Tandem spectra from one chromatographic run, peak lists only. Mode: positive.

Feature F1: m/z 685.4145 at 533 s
m/e;I(rel)
100.075;76.65
156.984;59.73
195.113;75.32
253.946;58.46
266.890;61.06
268.999;100.00
309.047;71.44
311.299;55.85
358.145;55.85
367.142;63.62
378.859;63.62
379.851;75.32
402.164;54.57
424.089;58.46
424.954;61.06
436.106;57.13
495.266;55.85
553.079;57.13
554.337;59.73
586.622;58.46
588.536;57.13
683.417;68.83

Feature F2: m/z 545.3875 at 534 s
m/e;I(rel)
95.919;54.12
104.994;51.75
109.099;63.55
184.884;41.18
188.926;57.65
207.990;62.33
209.001;56.48
212.004;44.71
269.930;45.88
326.899;47.05
334.275;55.31
360.010;54.12
371.161;42.35
371.238;47.05
402.894;54.12
404.348;41.18
428.219;48.25
445.068;42.35
463.337;41.18
473.568;59.99
504.965;52.95
543.120;100.00

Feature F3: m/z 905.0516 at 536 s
m/e;I(rel)
128.955;82.82
141.114;81.23
149.051;90.62
186.989;79.71
244.954;71.90
326.953;68.74
543.904;79.71
598.355;75.01
636.853;70.32
639.878;81.23
643.878;87.51
671.945;82.82
698.970;84.40
736.435;82.82
741.045;100.00
766.883;79.71
775.425;89.09
797.329;71.90
888.079;71.90
892.987;73.43
893.991;71.90
903.153;100.00

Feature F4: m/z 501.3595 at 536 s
m/e;I(rel)
95.134;58.15
104.986;100.00
108.077;44.20
128.948;59.31
173.023;52.35
184.890;100.00
186.999;94.23
187.845;58.15
255.031;51.19
276.828;50.00
308.893;55.83
327.072;51.19
329.251;45.36
337.970;56.99
338.798;59.31
339.076;53.51
362.296;54.67
381.997;48.84
409.156;52.35
412.768;55.83
459.296;45.36
498.395;52.35

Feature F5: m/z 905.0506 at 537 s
m/e;I(rel)
147.065;78.44
205.078;73.85
223.064;75.36
225.124;98.43
228.932;72.28
228.977;73.85
268.989;70.77
359.057;72.28
432.071;72.28
458.002;81.52
493.891;69.23
518.995;75.36
532.895;70.77
555.016;66.15
586.868;83.09
690.893;66.15
742.990;80.01
745.947;100.00
764.880;69.23
817.969;75.36
850.093;69.23
903.112;69.23

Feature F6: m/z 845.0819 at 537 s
m/e;I(rel)
164.946;56.30
221.084;100.00
286.180;64.35
297.077;60.91
312.247;60.91
352.925;63.17
389.166;60.91
391.929;59.74
417.034;54.00
462.469;56.30
467.894;52.87
485.175;54.00
490.793;52.87
509.974;54.00
514.999;56.30
547.076;68.96
583.919;52.87
587.846;59.74
592.881;65.48
608.977;58.61
685.434;56.30
686.443;77.00

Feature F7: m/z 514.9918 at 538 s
m/e;I(rel)
104.991;42.60
120.927;18.55
123.009;17.53
128.971;16.83
177.804;18.90
184.897;24.06
185.890;20.62
186.995;100.00
188.000;16.83
252.247;19.59
254.986;20.96
266.900;15.12
269.001;62.89
306.995;14.78
310.317;17.87
323.164;16.15
353.123;16.15
362.232;15.47
373.083;18.90
378.333;15.81
461.422;15.12
477.010;16.49

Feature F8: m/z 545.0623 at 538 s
m/e;I(rel)
165.191;16.92
186.890;19.61
211.999;18.09
225.094;17.31
227.985;17.31
255.988;15.77
269.120;16.54
295.188;15.38
346.995;18.09
364.854;21.54
400.978;18.85
402.975;22.31
403.015;22.31
413.072;19.61
417.022;15.77
420.998;18.47
446.895;18.09
474.486;15.77
481.293;16.54
491.060;17.31
543.056;18.85
543.151;100.00

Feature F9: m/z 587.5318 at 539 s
m/e;I(rel)
88.977;60.88
146.905;76.80
186.999;63.76
191.122;66.64
199.144;65.20
234.066;65.20
244.964;53.60
295.201;65.20
296.340;55.08
318.015;92.72
323.157;56.52
326.964;57.96
344.227;63.76
395.124;71.04
400.980;55.08
458.990;53.60
465.347;69.56
540.815;55.08
572.747;63.76
585.433;68.12
585.527;100.00
585.659;56.52

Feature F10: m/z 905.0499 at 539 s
m/e;I(rel)
129.984;65.28
211.024;81.94
214.147;59.72
221.078;56.94
223.071;61.09
241.079;55.52
300.959;58.31
452.829;55.52
545.087;68.02
554.998;55.52
555.996;55.52
657.835;75.00
743.983;69.44
745.969;100.00
747.034;70.81
748.970;55.52
764.915;55.52
767.131;55.52
834.057;62.50
848.065;61.09
858.177;66.65
884.959;59.72

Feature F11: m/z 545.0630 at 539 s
m/e;I(rel)
147.067;17.07
167.013;13.85
169.051;12.45
192.036;11.65
274.988;12.45
281.031;21.89
290.030;44.18
400.980;21.29
401.978;19.48
402.982;100.00
403.069;12.25
403.978;45.37
404.983;16.26
418.991;14.46
419.989;26.50
420.995;40.55
421.989;14.86
422.981;16.07
489.074;14.66
531.293;12.65
534.415;11.85
543.153;21.68

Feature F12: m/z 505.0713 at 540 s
m/e;I(rel)
147.064;28.93
148.066;4.40
149.044;40.01
150.044;3.62
151.041;4.45
167.054;8.59
225.045;7.04
299.057;3.99
327.956;3.67
344.976;3.47
384.952;9.16
399.006;4.92
400.984;100.00
401.986;37.43
402.980;18.32
403.970;8.95
404.959;4.35
418.996;49.02
419.994;20.29
420.992;11.44
421.997;7.30
502.385;7.97

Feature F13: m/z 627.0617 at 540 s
m/e;I(rel)
116.069;2.12
136.999;8.37
211.021;2.73
212.010;2.95
225.003;2.08
371.909;2.20
419.024;3.37
421.023;2.27
480.909;2.01
521.248;2.08
545.077;100.00
546.078;58.84
547.075;37.43
547.150;2.08
548.079;10.33
549.061;7.65
567.060;5.64
568.055;4.62

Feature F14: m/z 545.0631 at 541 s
m/e;I(rel)
150.051;56.98
184.894;56.98
206.988;68.58
227.034;55.80
281.029;58.15
283.013;56.98
290.032;58.15
296.994;62.78
319.041;68.58
400.979;76.73
401.981;100.00
402.985;87.22
403.994;74.38
418.991;82.53
419.993;72.10
420.996;65.12
421.982;58.15
445.240;53.49
490.080;60.43
491.035;97.66
524.340;59.29
543.500;56.98

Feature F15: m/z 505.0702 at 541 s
m/e;I(rel)
108.071;10.05
131.061;9.34
147.064;20.29
149.044;22.40
150.047;10.41
167.055;14.47
168.058;14.47
198.057;9.70
221.084;9.52
267.004;10.76
326.962;12.70
344.986;13.23
400.985;100.00
401.981;38.45
402.976;29.27
403.964;22.22
418.997;61.72
419.993;23.11
420.996;18.69
425.277;16.76
460.311;13.23
503.381;15.52

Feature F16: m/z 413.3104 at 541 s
m/e;I(rel)
133.015;71.88
140.969;68.75
164.924;81.25
184.889;96.88
186.890;87.50
193.093;71.88
198.998;71.88
246.916;71.88
251.171;60.94
257.054;71.88
317.214;65.62
327.201;85.97
331.224;75.00
332.996;57.81
345.216;64.06
355.129;60.94
369.134;60.94
371.050;62.50
371.165;75.00
375.152;57.81
377.993;79.72
378.186;100.00

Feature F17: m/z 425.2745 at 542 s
m/e;I(rel)
104.990;100.00
157.078;46.91
180.982;61.70
182.972;62.98
205.908;75.32
219.161;60.48
238.204;46.91
249.039;46.91
255.053;48.14
262.976;87.66
278.173;55.53
296.241;59.26
303.944;50.61
311.082;48.14
312.194;55.53
321.917;60.48
341.278;49.39
342.186;61.70
360.429;64.20
379.092;46.91
379.316;55.53
406.972;44.44

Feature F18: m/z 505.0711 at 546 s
m/e;I(rel)
147.065;33.28
148.064;11.87
149.045;21.47
149.071;6.73
151.026;5.60
167.055;11.60
168.055;5.27
225.045;6.60
326.961;11.47
344.978;6.20
384.947;8.26
400.984;100.00
401.984;49.34
402.978;38.21
404.955;6.34
404.988;6.13
415.024;5.33
418.995;38.48
419.996;22.86
420.995;18.53
421.994;8.47
489.056;6.73

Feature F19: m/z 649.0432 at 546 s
m/e;I(rel)
137.000;88.57
138.003;17.71
158.984;21.08
211.019;68.60
211.048;13.67
212.018;19.51
345.008;33.64
346.010;13.90
366.977;13.00
419.019;29.81
440.996;15.47
529.073;13.00
545.073;89.01
546.077;20.18
567.059;87.21
568.060;100.00
569.062;57.18
570.051;17.71
571.064;27.34
589.037;41.48
591.042;12.78
647.133;14.58

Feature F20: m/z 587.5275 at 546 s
m/e;I(rel)
131.072;78.32
164.948;68.32
180.044;53.32
184.994;61.64
187.001;81.64
227.037;73.32
227.997;61.64
261.084;88.28
262.983;76.64
336.241;56.64
376.193;76.64
399.186;53.32
440.673;73.32
441.325;100.00
462.961;65.00
464.956;56.64
545.147;60.00
567.069;56.64
585.053;71.64
585.423;55.00
585.505;76.64
585.543;78.32

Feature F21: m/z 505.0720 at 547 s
m/e;I(rel)
147.065;22.56
148.064;9.95
149.045;32.18
167.058;14.60
281.056;11.11
285.017;18.24
326.975;18.41
327.371;9.45
337.110;9.45
344.974;11.44
363.740;10.61
384.953;22.39
386.948;11.44
400.984;100.00
401.986;63.33
402.977;54.54
403.974;19.07
418.993;70.65
419.993;30.35
420.991;27.69
421.989;13.93
464.206;8.62

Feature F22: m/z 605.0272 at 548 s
m/e;I(rel)
151.053;57.42
217.979;44.47
225.052;50.00
269.241;46.31
283.120;53.73
306.915;50.00
311.997;63.89
327.176;45.37
329.020;56.52
330.027;45.37
341.913;46.31
363.053;49.10
461.949;71.31
462.946;100.00
464.943;66.68
480.960;98.20
546.997;47.25
551.025;83.36
552.036;71.31
552.042;51.89
603.411;45.37
603.457;55.57

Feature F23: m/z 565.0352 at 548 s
m/e;I(rel)
149.045;16.66
167.053;10.04
225.888;11.96
227.052;10.68
256.096;12.18
282.285;14.32
310.311;12.39
311.315;12.82
317.133;10.04
333.305;10.68
381.216;10.04
400.979;16.24
409.245;10.04
460.950;100.00
461.948;22.44
462.949;32.28
463.957;21.79
478.955;11.96
479.969;13.24
481.210;10.68
562.379;17.31
562.443;11.96

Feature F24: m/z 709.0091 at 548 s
m/e;I(rel)
228.998;9.76
363.178;13.18
383.142;9.76
439.202;21.23
495.261;77.59
496.275;25.85
545.077;27.91
546.081;14.72
547.088;19.86
551.326;100.00
552.329;38.18
553.330;11.30
567.081;14.55
568.071;19.01
605.052;31.69
607.387;90.77
608.389;53.61
609.397;14.04
627.026;13.18
663.453;57.37
664.450;40.75
706.461;11.30

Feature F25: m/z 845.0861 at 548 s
m/e;I(rel)
149.048;100.00
184.165;53.77
188.973;65.62
225.053;51.62
300.062;51.62
344.979;50.54
434.024;55.92
462.954;72.08
534.953;69.93
536.896;58.08
538.971;51.62
594.955;61.31
685.433;72.08
717.487;62.39
724.986;57.00
743.974;71.00
763.538;57.00
784.595;52.69
789.013;52.69
803.439;58.08
831.047;58.08
843.535;64.54

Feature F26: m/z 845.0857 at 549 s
m/e;I(rel)
151.058;50.92
185.157;50.00
207.045;46.20
223.068;66.99
226.881;47.16
239.096;58.47
244.951;47.16
268.996;100.00
271.156;48.12
299.057;53.76
342.012;45.28
351.002;72.62
352.006;46.20
453.176;48.12
474.977;45.28
515.003;60.35
534.934;51.88
551.019;50.00
652.931;54.72
685.438;52.84
686.444;53.76
842.214;47.16

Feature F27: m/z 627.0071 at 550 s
m/e;I(rel)
137.005;36.69
147.060;31.67
184.076;34.52
211.017;55.42
233.148;35.25
251.092;35.96
269.006;31.67
289.164;33.81
297.107;32.37
346.884;32.37
419.251;39.58
433.783;31.67
435.226;31.67
523.247;39.58
545.077;87.79
545.337;32.37
567.062;100.00
567.145;31.67
568.061;32.37
592.314;33.81
625.199;36.69
625.403;33.11

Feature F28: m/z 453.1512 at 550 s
m/e;I(rel)
104.991;8.64
184.889;7.68
210.954;8.25
215.178;8.25
219.107;7.68
272.904;7.29
282.143;8.64
311.128;10.56
311.302;9.21
343.227;8.06
353.022;7.48
364.995;8.83
369.351;10.17
371.161;100.00
371.222;16.70
371.287;11.71
372.166;33.01
373.147;18.04
389.154;13.24
390.178;7.29
416.810;8.45
418.374;9.21

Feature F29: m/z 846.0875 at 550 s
m/e;I(rel)
100.922;65.19
186.997;65.19
237.167;79.69
269.011;86.96
281.052;71.01
299.057;63.80
377.223;79.69
436.953;63.80
453.150;76.83
476.991;62.34
495.150;60.88
523.092;66.65
523.151;91.33
581.225;69.56
621.777;62.34
686.423;100.00
716.112;66.65
742.967;76.83
743.970;69.56
763.493;79.69
826.577;68.10
844.401;65.19

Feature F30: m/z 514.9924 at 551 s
m/e;I(rel)
104.988;40.84
141.114;16.66
184.884;26.46
186.995;71.24
222.971;14.38
230.146;15.03
247.907;14.38
248.972;15.03
266.886;20.91
267.902;13.40
269.001;100.00
288.934;14.71
290.935;14.05
348.656;14.38
353.190;13.72
365.113;16.35
371.161;14.71
371.884;16.35
373.171;14.71
380.963;15.69
511.545;13.72
512.360;13.40

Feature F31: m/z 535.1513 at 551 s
m/e;I(rel)
104.998;12.57
183.052;11.69
186.998;16.08
215.151;11.40
243.133;14.62
260.105;16.96
282.281;13.75
284.979;15.50
299.301;16.37
332.883;13.16
341.013;14.33
371.076;12.28
371.162;100.00
371.341;15.50
372.162;33.03
373.194;16.96
391.129;12.28
453.251;14.04
454.162;11.69
475.364;16.37
533.220;14.04
533.264;14.62

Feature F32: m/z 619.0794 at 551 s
m/e;I(rel)
125.988;23.20
226.878;21.10
227.045;21.94
247.956;19.84
268.985;27.43
280.298;19.84
293.987;33.76
331.936;19.84
347.004;25.31
371.159;100.00
372.162;44.73
373.159;36.29
391.986;21.10
393.965;21.10
402.977;50.21
415.041;24.47
455.986;49.79
476.001;32.92
508.087;22.37
540.004;78.93
558.017;42.61
616.587;19.84

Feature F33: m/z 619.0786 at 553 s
m/e;I(rel)
129.986;25.27
162.994;26.83
250.008;29.47
255.236;30.52
301.206;25.78
305.333;27.37
347.149;28.96
351.951;27.91
371.159;100.00
372.158;31.57
393.751;26.32
455.980;37.89
475.985;34.74
477.998;34.74
489.043;25.78
532.336;28.42
539.998;51.56
563.034;31.05
615.574;61.04
616.582;33.15
617.409;25.78
617.456;31.05

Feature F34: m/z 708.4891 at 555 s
m/e;I(rel)
213.032;6.98
270.987;12.01
420.204;7.35
439.198;9.44
464.962;6.01
495.259;55.27
496.263;16.78
551.145;6.74
551.325;81.88
552.323;36.89
553.323;10.05
606.027;9.44
607.383;100.00
608.389;38.48
609.387;8.33
627.021;25.61
628.028;12.50
629.004;6.13
663.448;76.46
663.536;7.97
664.457;37.50
665.451;18.87

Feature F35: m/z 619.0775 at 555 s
m/e;I(rel)
161.022;44.55
269.006;46.24
285.001;41.19
294.025;42.88
304.968;41.19
333.931;39.52
359.016;44.55
371.154;45.38
372.167;71.47
401.966;43.72
413.987;46.24
419.019;44.55
421.008;47.91
453.163;100.00
455.996;61.36
475.996;96.66
512.443;44.55
540.003;62.20
615.580;68.09
616.562;93.32
617.386;43.72
617.574;58.02

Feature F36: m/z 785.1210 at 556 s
m/e;I(rel)
119.060;100.00
122.097;53.69
147.062;91.54
149.044;57.91
184.890;50.54
202.850;52.64
221.080;50.54
222.089;49.46
400.081;49.46
400.990;55.78
460.971;85.26
461.954;66.33
472.059;55.78
535.155;50.54
535.967;78.94
537.910;60.01
549.029;50.54
594.945;60.01
679.802;52.64
778.654;60.01
781.911;58.96
782.752;49.46

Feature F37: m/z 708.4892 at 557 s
m/e;I(rel)
137.000;15.73
270.982;13.35
292.958;13.35
439.202;16.86
495.261;82.37
496.270;20.67
497.273;14.15
551.321;91.89
552.322;45.46
553.330;19.87
605.037;12.08
607.386;100.00
608.387;43.73
627.022;71.39
628.021;37.21
629.021;30.05
630.024;13.51
649.008;16.70
651.004;11.44
663.446;73.44
664.448;66.46
665.452;23.05

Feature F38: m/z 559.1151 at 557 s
m/e;I(rel)
209.029;30.21
223.062;57.77
224.064;40.69
225.053;36.44
226.044;23.84
227.040;23.58
266.995;21.34
268.995;28.57
281.045;31.81
282.049;22.34
283.049;38.05
284.049;21.21
287.006;54.80
299.063;24.33
300.061;27.09
301.060;32.32
302.060;32.70
355.066;35.56
356.066;41.05
357.066;100.00
358.062;47.55
373.092;22.22

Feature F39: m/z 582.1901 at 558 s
m/e;I(rel)
136.999;29.22
158.964;6.43
211.016;15.42
223.063;23.56
225.043;7.39
266.996;9.10
285.027;10.82
355.063;18.85
356.067;7.39
357.051;8.25
357.078;9.42
359.054;17.99
361.050;8.25
434.075;7.50
467.096;39.09
468.093;15.64
469.097;8.56
541.115;100.00
542.114;51.17
543.110;23.88
544.105;19.59
545.095;6.96

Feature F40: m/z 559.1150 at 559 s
m/e;I(rel)
208.029;3.82
223.063;8.07
224.065;6.51
225.056;6.78
226.057;3.59
227.043;3.56
268.989;3.85
281.050;3.52
282.052;2.87
283.049;3.79
285.005;4.15
287.007;5.38
288.006;3.44
299.058;2.84
300.059;4.27
301.056;6.51
302.061;4.12
355.067;2.87
357.064;7.44
358.061;5.59
359.069;2.72
559.123;100.00

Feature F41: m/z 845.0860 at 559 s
m/e;I(rel)
147.064;64.17
166.067;45.03
186.989;41.68
225.877;42.52
268.986;40.01
282.090;42.52
318.111;39.17
326.694;45.03
329.013;41.68
353.037;40.01
359.018;44.19
389.017;80.02
478.952;40.01
539.954;50.84
596.919;40.01
605.110;40.85
609.988;41.68
686.453;46.70
831.022;42.52
833.013;57.53
843.193;100.00
843.242;94.19

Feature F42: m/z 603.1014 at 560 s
m/e;I(rel)
149.047;51.85
263.057;35.20
284.142;41.69
301.208;78.71
360.973;38.91
371.188;44.47
402.978;100.00
422.003;46.32
422.992;36.12
457.716;34.27
463.948;35.20
467.203;36.12
493.066;45.39
517.381;36.12
517.393;46.32
518.350;38.91
518.568;35.20
562.343;34.27
567.627;40.76
583.360;41.69
601.178;42.61
601.518;37.05

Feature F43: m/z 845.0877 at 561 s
m/e;I(rel)
149.046;39.85
221.088;45.33
223.067;39.85
225.038;42.20
239.085;58.61
299.058;56.25
299.092;38.28
531.022;54.71
536.966;50.00
537.946;62.51
551.009;40.62
612.002;40.62
625.030;51.58
654.902;45.33
685.417;81.24
686.408;43.75
739.007;54.71
739.045;67.99
741.037;39.85
742.968;46.87
743.966;100.00
828.177;49.23

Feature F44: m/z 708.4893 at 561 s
m/e;I(rel)
144.984;6.76
184.884;7.49
266.121;7.93
383.190;6.90
401.055;8.66
439.194;9.69
495.257;91.94
495.331;8.96
496.263;24.38
497.250;11.31
551.318;90.48
552.324;34.79
553.322;22.17
555.563;6.61
606.082;7.20
607.383;88.38
608.381;44.19
608.970;8.81
609.389;14.98
663.443;100.00
664.445;44.63
665.438;9.69

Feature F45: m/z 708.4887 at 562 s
m/e;I(rel)
228.971;6.12
251.038;7.74
439.202;18.59
440.200;8.66
495.259;54.49
495.319;12.93
496.261;22.06
496.315;8.43
497.261;18.13
551.320;100.00
552.321;34.99
553.335;7.39
607.378;68.95
608.384;30.13
609.394;12.47
663.438;65.92
663.509;10.16
664.443;37.30
664.515;6.93
665.443;12.24
669.951;6.12
705.477;6.70

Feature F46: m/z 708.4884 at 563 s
m/e;I(rel)
184.882;5.80
383.144;9.00
416.313;6.27
439.192;9.35
440.196;9.35
495.256;100.00
496.264;33.25
497.264;12.43
545.066;6.15
551.317;83.06
552.237;6.04
552.319;20.00
552.422;8.17
553.315;12.78
607.377;62.60
608.386;39.65
609.371;6.87
627.003;6.39
663.441;82.37
664.443;31.01
665.450;10.65
705.493;6.27

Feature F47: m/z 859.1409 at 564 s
m/e;I(rel)
105.995;5.17
167.054;4.29
184.975;4.68
221.078;6.24
224.056;4.39
358.071;7.12
359.062;4.78
368.937;4.48
373.869;5.17
403.974;4.78
416.039;4.39
421.061;5.26
489.830;4.87
503.180;4.68
637.114;4.97
673.952;4.78
714.751;4.78
844.141;4.58
849.239;4.48
854.108;5.07
857.196;5.46
859.146;100.00

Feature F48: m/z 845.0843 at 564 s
m/e;I(rel)
129.984;5.24
147.057;5.97
182.893;5.11
254.969;5.85
268.995;11.21
297.003;6.34
301.220;6.09
343.008;7.79
417.981;5.48
419.003;5.48
428.352;6.34
431.964;5.11
434.013;8.28
457.858;5.11
553.888;6.70
607.011;5.24
617.881;5.85
660.376;5.60
685.419;11.94
766.683;5.24
843.171;21.68
845.095;100.00

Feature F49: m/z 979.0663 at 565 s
m/e;I(rel)
105.070;76.93
147.058;83.08
149.046;73.88
176.089;78.48
299.056;69.28
322.965;84.64
377.959;83.08
462.952;76.93
486.999;73.88
492.871;63.09
535.965;100.00
589.969;84.64
605.037;64.65
652.717;80.04
685.006;83.08
752.990;69.28
778.750;69.28
787.972;66.17
798.917;67.73
817.983;89.24
854.926;66.17
977.114;66.17

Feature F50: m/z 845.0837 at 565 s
m/e;I(rel)
95.984;8.87
147.062;8.14
227.045;8.50
239.100;10.91
268.990;16.08
298.255;8.69
404.957;8.69
410.913;9.06
433.007;8.69
453.168;8.14
462.927;15.53
472.915;8.69
477.844;9.43
490.190;8.14
503.099;10.53
629.751;8.32
685.416;16.08
777.045;8.32
799.333;9.24
831.013;11.65
843.189;14.23
845.095;100.00

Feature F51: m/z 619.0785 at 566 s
m/e;I(rel)
149.059;38.84
151.031;38.12
184.912;37.39
249.890;40.28
268.986;50.34
293.976;46.01
308.870;41.70
343.003;38.12
351.955;48.90
371.141;98.56
401.960;45.29
417.016;54.67
455.960;38.84
466.812;37.39
539.978;100.00
578.141;38.84
615.443;41.00
615.554;37.39
616.433;74.07
616.555;53.95
616.728;40.28
617.097;66.17

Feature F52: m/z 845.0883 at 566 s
m/e;I(rel)
184.879;40.32
186.988;39.53
268.985;100.00
282.022;41.15
283.015;44.35
404.943;41.15
418.008;45.18
424.849;55.65
515.007;41.15
609.972;66.13
619.072;94.39
620.178;42.73
621.064;89.49
622.060;56.44
624.034;39.53
645.097;38.72
670.927;39.53
681.044;41.94
685.404;54.82
739.964;50.00
740.978;47.59
843.141;72.57

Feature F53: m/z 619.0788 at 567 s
m/e;I(rel)
104.988;43.80
129.973;34.00
154.964;35.31
167.043;34.00
186.982;47.71
266.874;37.92
281.024;34.65
289.934;37.92
377.424;39.22
403.981;49.02
416.017;35.96
421.956;36.61
447.413;35.96
453.123;50.98
475.966;56.20
491.029;40.53
492.020;35.31
539.976;100.00
557.982;50.98
616.551;43.14
617.104;90.20
617.434;50.33

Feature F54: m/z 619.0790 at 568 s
m/e;I(rel)
104.986;39.13
186.986;47.83
189.067;34.80
211.990;36.03
228.977;33.53
245.922;41.00
268.985;47.20
272.933;36.63
274.874;32.93
293.975;41.00
307.875;49.07
353.945;34.80
371.153;44.73
453.855;44.73
477.973;57.13
539.136;55.27
539.974;100.00
583.085;38.50
615.527;51.57
616.544;52.80
617.117;36.03
617.413;59.00

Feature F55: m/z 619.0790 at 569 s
m/e;I(rel)
147.054;12.22
149.032;14.49
225.030;17.59
241.070;11.18
318.020;12.42
361.993;13.04
401.968;15.32
413.946;28.14
421.965;19.45
446.516;11.80
475.956;15.11
476.958;21.12
477.953;13.45
478.946;11.18
479.971;12.00
565.023;17.59
584.354;11.59
615.522;14.49
616.624;14.28
617.080;100.00
617.393;15.73
617.554;11.18

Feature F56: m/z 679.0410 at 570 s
m/e;I(rel)
147.057;29.05
422.973;19.59
439.149;19.59
463.135;21.96
495.215;37.48
536.917;100.00
537.922;33.10
538.914;44.25
539.911;20.27
551.284;26.00
552.278;43.23
607.340;58.44
608.334;23.64
619.050;27.36
620.046;48.98
621.026;56.05
625.993;24.32
641.030;21.96
663.401;25.32
664.404;32.76
664.441;33.78
677.469;22.30

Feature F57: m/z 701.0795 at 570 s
m/e;I(rel)
136.989;2.38
147.049;2.24
211.004;7.10
285.016;6.02
287.008;2.19
418.987;4.37
534.922;3.43
601.044;3.16
603.027;2.46
617.073;4.40
619.045;100.00
620.043;61.91
621.042;42.29
621.139;2.21
622.039;20.08
623.038;5.21
624.028;2.32
641.023;10.23
643.017;2.97
644.009;2.21

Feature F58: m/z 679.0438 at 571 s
m/e;I(rel)
147.055;30.13
148.066;24.65
151.033;26.03
221.067;24.65
268.988;26.49
495.237;31.96
496.231;47.02
534.950;43.38
535.935;34.25
536.935;100.00
537.937;58.43
538.930;34.25
539.937;32.41
551.294;85.36
607.352;36.98
608.368;31.51
620.070;54.34
625.012;27.39
626.015;43.38
641.370;25.57
642.036;30.59
677.090;34.25

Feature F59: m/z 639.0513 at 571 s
m/e;I(rel)
147.056;29.64
149.036;42.07
225.030;17.99
256.238;18.25
281.038;12.96
324.969;12.17
385.963;13.76
402.969;11.90
418.983;30.69
455.297;12.70
460.924;16.41
474.989;12.43
479.934;13.49
489.024;18.25
534.940;100.00
535.950;30.42
536.939;65.87
537.945;16.93
552.946;15.34
579.093;13.23
623.008;12.70
624.007;11.90

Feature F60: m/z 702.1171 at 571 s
m/e;I(rel)
133.080;7.94
149.036;6.86
211.012;15.16
285.025;9.39
314.290;6.98
346.948;6.74
534.941;19.62
536.942;10.23
552.980;7.22
575.862;7.22
619.061;100.00
619.249;6.74
620.067;63.28
620.160;6.50
621.058;53.32
622.061;18.53
623.051;11.67
624.064;7.10
625.004;10.11
641.046;17.21
642.042;10.11
644.047;7.58

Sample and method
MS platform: impact
Preparation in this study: Sea surface water extracted on C18 or carbon solid phase; aerosol collected as sea spray; injections of 5-20 uL; reversed-phase LC on Bruker maXis Impact QTOF.
Extract: aerosol headspace collection
Material: sea spray aerosol
Method: injection 10 uL
Study: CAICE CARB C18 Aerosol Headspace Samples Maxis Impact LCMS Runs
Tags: CAICE
